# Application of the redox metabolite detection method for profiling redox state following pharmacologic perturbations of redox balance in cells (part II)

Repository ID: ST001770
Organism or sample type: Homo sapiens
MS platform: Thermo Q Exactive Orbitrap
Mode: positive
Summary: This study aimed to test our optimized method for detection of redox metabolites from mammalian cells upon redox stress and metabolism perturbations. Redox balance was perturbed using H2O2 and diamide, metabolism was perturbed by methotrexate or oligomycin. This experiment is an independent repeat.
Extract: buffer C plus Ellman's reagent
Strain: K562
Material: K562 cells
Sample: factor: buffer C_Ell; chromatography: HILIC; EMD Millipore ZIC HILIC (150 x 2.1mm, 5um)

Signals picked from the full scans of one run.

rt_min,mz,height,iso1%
0.22,118.086,1.2e6,-
0.22,208.934,4.9e4,-
0.32,300.264,5.1e4,-
0.39,230.916,5.0e4,-
0.39,146.925,4.7e4,-
0.42,114.091,7.6e5,-
0.44,352.320,5.2e4,-
0.44,223.063,5.1e4,-
0.49,74.113,1.7e5,-
0.49,383.217,5.6e4,-
0.49,502.373,5.4e4,-
0.49,262.180,5.1e4,-
0.59,493.407,5.1e4,-
0.64,111.092,2.8e5,-
0.64,663.452,4.7e4,-
0.67,283.174,6.1e4,-
0.67,226.904,5.3e4,-
0.69,463.146,5.4e4,-
0.69,212.106,5.3e4,-
0.72,357.146,4.7e4,-
0.79,194.140,5.8e4,-
0.79,256.059,5.0e4,-
0.82,252.025,5.2e4,-
0.92,146.980,2.1e5,-
0.92,161.107,5.5e4,-
0.94,144.982,4.6e5,-
0.94,459.361,5.9e4,-
0.99,327.077,4.8e4,-
1.10,561.473,6.1e4,-
1.14,74.113,1.5e5,-
1.14,171.185,5.3e4,-
1.14,269.866,5.3e4,-
1.14,460.418,4.7e4,-
1.17,210.181,1.2e5,-
1.17,502.373,6.0e4,-
1.17,324.806,5.7e4,-
1.21,74.094,3.3e5,-
1.21,229.191,4.8e4,-
1.25,184.889,2.9e5,-
1.25,162.907,1.9e5,-
1.25,224.881,1.5e5,-
1.25,284.813,7.2e4,-
1.25,157.170,6.2e4,-
1.28,74.094,3.1e5,-
1.28,74.079,1.5e5,-
1.28,200.863,8.1e4,-
1.28,373.994,5.4e4,-
1.32,114.091,6.7e5,-
1.32,283.175,5.3e4,-
1.35,286.212,6.3e4,-
1.43,74.094,2.7e5,-
1.43,139.112,5.1e4,-
1.46,237.196,6.7e5,18
1.46,74.100,1.2e5,-
1.46,240.855,6.8e4,-
1.46,201.160,5.0e4,-
1.50,257.152,7.6e4,-
1.64,82.283,1.2e6,-
1.64,84.396,1.1e6,-
1.64,71.459,1.1e6,-
1.64,84.394,1.1e6,-
1.64,555.417,1.1e6,-
1.64,82.207,1.1e6,-
1.64,80.132,1.0e6,-
1.64,75.833,1.0e6,-
1.64,84.359,1.0e6,-
1.64,82.282,1.0e6,-
1.64,796.616,9.5e5,-
1.64,73.683,9.4e5,-
1.64,676.164,8.9e5,172
1.64,618.791,8.0e5,-
1.64,86.546,7.6e5,-
1.64,71.534,7.4e5,-
1.64,84.433,6.8e5,-
1.68,676.257,1.1e6,-
1.68,803.492,1.1e6,-
1.68,93.063,1.1e6,-
1.68,91.392,1.1e6,-
1.68,87.947,1.1e6,-
1.68,761.514,1.1e6,-
1.68,87.946,1.0e6,-
1.68,531.331,1.0e6,-
1.68,771.499,9.7e5,-
1.68,813.509,7.9e5,-
1.68,461.325,6.4e5,-
1.72,794.502,7.8e5,-
1.75,692.520,1.2e6,-
1.75,87.511,1.1e6,-
1.75,84.283,1.1e6,-
1.75,87.509,1.0e6,-
1.75,81.506,9.8e5,-
1.75,754.536,9.2e5,-
1.75,81.504,8.0e5,-
1.75,790.569,7.5e5,-
1.75,94.505,5.7e5,-
1.75,125.000,5.3e5,-
1.75,819.607,4.9e5,-
1.79,800.613,1.1e6,-
1.79,842.658,7.8e5,-
1.79,78.503,7.7e5,-
